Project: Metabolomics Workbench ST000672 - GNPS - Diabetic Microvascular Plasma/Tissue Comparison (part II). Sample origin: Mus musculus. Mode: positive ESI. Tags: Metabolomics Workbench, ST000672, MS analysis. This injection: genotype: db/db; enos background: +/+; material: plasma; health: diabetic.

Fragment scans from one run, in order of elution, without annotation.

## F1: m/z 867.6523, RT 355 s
[184.072:10];
[780.553:100];
[808.577:1];
[809.584:6]

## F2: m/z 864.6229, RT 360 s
[184.073:13];
[804.544:1];
[806.568:100]

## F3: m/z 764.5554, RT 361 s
[184.073:13];
[337.274:2];
[339.289:2];
[579.535:4];
[623.504:61];
[706.538:3];
[725.554:1];
[764.546:100]

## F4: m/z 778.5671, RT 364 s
[146.983:6];
[184.074:20];
[573.486:15];
[595.470:91];
[637.496:4];
[719.461:100];
[758.589:4];
[776.053:6]

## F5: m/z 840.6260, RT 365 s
[184.074:14];
[782.569:100]

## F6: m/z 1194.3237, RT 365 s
[184.074:1];
[502.332:2];
[645.494:3];
[692.491:2];
[726.567:2];
[745.467:3];
[751.585:2];
[753.578:1];
[754.508:1];
[754.564:2];
[778.513:5];
[778.537:10];
[778.582:2];
[779.540:4];
[780.559:2];
[782.549:3];
[802.546:1];
[803.557:4];
[804.546:3];
[804.568:12];
[805.542:2];
[806.551:5];
[806.576:3];
[806.609:3];
[807.567:4];
[828.554:29];
[829.567:5];
[1194.326:100]

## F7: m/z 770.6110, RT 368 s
[125.000:3];
[184.073:100];
[579.535:10];
[580.538:13];
[581.541:66];
[753.556:6];
[768.114:4]

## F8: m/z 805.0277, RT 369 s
[125.001:2];
[184.074:100];
[185.075:5];
[186.076:2];
[478.321:4];
[579.534:6];
[599.491:2];
[621.487:20];
[622.482:12];
[645.484:7];
[715.467:3];
[716.455:3];
[717.590:2];
[745.484:16];
[746.442:2];
[746.480:12];
[769.488:2];
[780.562:5];
[781.539:3];
[782.573:23];
[782.608:3];
[783.589:5];
[784.576:12];
[784.604:5];
[785.567:4];
[785.584:7];
[787.625:5];
[805.032:14]

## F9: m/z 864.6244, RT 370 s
[184.073:10];
[806.569:100];
[864.621:18]

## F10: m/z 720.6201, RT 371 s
[125.000:3];
[184.074:100];
[185.077:42];
[186.078:36];
[187.081:5];
[702.589:5];
[718.302:3]

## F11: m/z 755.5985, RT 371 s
[124.998:1];
[184.074:26];
[185.080:1];
[550.489:1];
[572.464:2];
[580.537:2];
[581.546:1];
[582.527:1];
[583.547:3];
[696.441:1];
[696.471:8];
[737.603:3];
[737.627:1];
[755.599:100]

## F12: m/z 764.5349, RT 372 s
[184.073:3];
[313.274:1];
[579.535:65];
[623.502:100];
[764.529:59]

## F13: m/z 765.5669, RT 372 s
[184.073:2];
[579.532:5];
[580.539:45];
[623.503:8];
[624.507:100]

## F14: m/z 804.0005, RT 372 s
[86.098:2];
[125.002:3];
[184.073:79];
[185.074:7];
[186.081:4];
[489.222:2];
[580.565:3];
[599.504:3];
[599.519:6];
[621.484:57];
[621.531:1];
[624.509:10];
[745.420:3];
[745.484:71];
[745.545:2];
[758.562:11];
[780.550:2];
[780.570:1];
[782.569:81];
[783.567:100];
[784.506:2];
[784.533:2];
[784.577:68];
[785.566:2];
[802.467:4]

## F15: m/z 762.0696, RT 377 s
[125.000:4];
[184.075:100];
[185.077:43];
[186.079:31];
[187.082:5];
[758.563:6];
[759.149:2]

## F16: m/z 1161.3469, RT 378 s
[184.074:13];
[185.078:1];
[598.480:2];
[622.496:2];
[721.482:4];
[722.499:1];
[745.475:3];
[747.518:2];
[758.570:100];
[759.571:33];
[760.571:5];
[772.582:1];
[780.551:32];
[781.553:27];
[782.565:60];
[783.571:13];
[784.563:3];
[784.604:3];
[804.555:12];
[804.596:1];
[805.563:14];
[806.565:36];
[807.585:7];
[1161.341:46]

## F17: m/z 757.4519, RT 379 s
[86.098:2];
[125.002:2];
[184.072:100];
[185.075:9]

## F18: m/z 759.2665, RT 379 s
[86.098:4];
[125.000:10];
[166.062:2];
[184.073:100];
[184.857:2];
[184.961:4];
[185.075:30];
[496.338:3];
[497.342:3];
[502.327:2];
[503.330:2];
[576.504:2];
[757.151:14]

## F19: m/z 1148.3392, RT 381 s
[184.072:7];
[597.483:4];
[721.477:9];
[722.482:1];
[758.568:76];
[759.571:11];
[772.588:2];
[780.551:100];
[781.554:17];
[1020.717:1];
[1148.334:33]

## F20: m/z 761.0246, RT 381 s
[86.098:2];
[125.000:5];
[184.074:100];
[185.076:31];
[186.078:13];
[758.149:3]

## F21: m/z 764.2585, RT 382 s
[253.253:1];
[327.288:1];
[340.284:1];
[579.534:100];
[623.502:38]

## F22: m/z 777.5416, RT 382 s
[184.073:2];
[419.255:1];
[443.257:1];
[478.258:1];
[478.327:17];
[479.335:1];
[502.250:1];
[502.329:21];
[503.326:1];
[509.302:1];
[575.501:8];
[576.506:1];
[605.556:1];
[637.422:1];
[637.925:1];
[649.417:5];
[649.922:3];
[664.276:2];
[737.414:1];
[737.449:3];
[738.447:1];
[758.561:5];
[759.551:1];
[759.580:1];
[761.446:2];
[772.510:1];
[775.560:1];
[777.541:100]

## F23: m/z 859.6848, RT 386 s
[184.073:44];
[185.076:4];
[758.568:100];
[759.572:12];
[760.573:4]

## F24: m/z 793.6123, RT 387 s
[125.000:2];
[184.074:91];
[185.076:12];
[579.534:4];
[580.539:21];
[597.481:3];
[623.502:3];
[652.537:11];
[721.477:3];
[758.574:8];
[759.575:7];
[760.584:4];
[780.552:21];
[781.558:4];
[783.579:3];
[784.585:94];
[785.589:100];
[786.594:19]

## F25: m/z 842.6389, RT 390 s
[184.073:12];
[659.503:3];
[759.574:3];
[783.493:5];
[784.586:100];
[842.634:19]

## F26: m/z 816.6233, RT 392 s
[184.073:19];
[758.570:100];
[808.585:7]

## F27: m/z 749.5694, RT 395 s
[266.286:4];
[267.288:3];
[279.269:4];
[280.272:3];
[364.262:44];
[365.265:34];
[385.275:78];
[386.278:100];
[438.300:1];
[508.282:4];
[509.288:7];
[607.509:3];
[608.513:43];
[731.520:7]

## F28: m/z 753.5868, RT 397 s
[570.521:14];
[580.528:1];
[610.525:4];
[611.528:3];
[611.570:1];
[612.532:12];
[613.566:1];
[694.515:23];
[753.580:100]

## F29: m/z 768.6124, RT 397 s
[184.073:80];
[185.077:6];
[186.077:3];
[341.305:3];
[342.309:4];
[343.314:3];
[579.535:5];
[625.516:7];
[626.525:10];
[627.527:100];
[766.150:2]

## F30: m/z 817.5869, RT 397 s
[184.073:25];
[185.076:3];
[758.572:9];
[759.572:100];
[784.578:1];
[806.567:1];
[808.583:20];
[809.587:17];
[810.599:5];
[817.597:99]
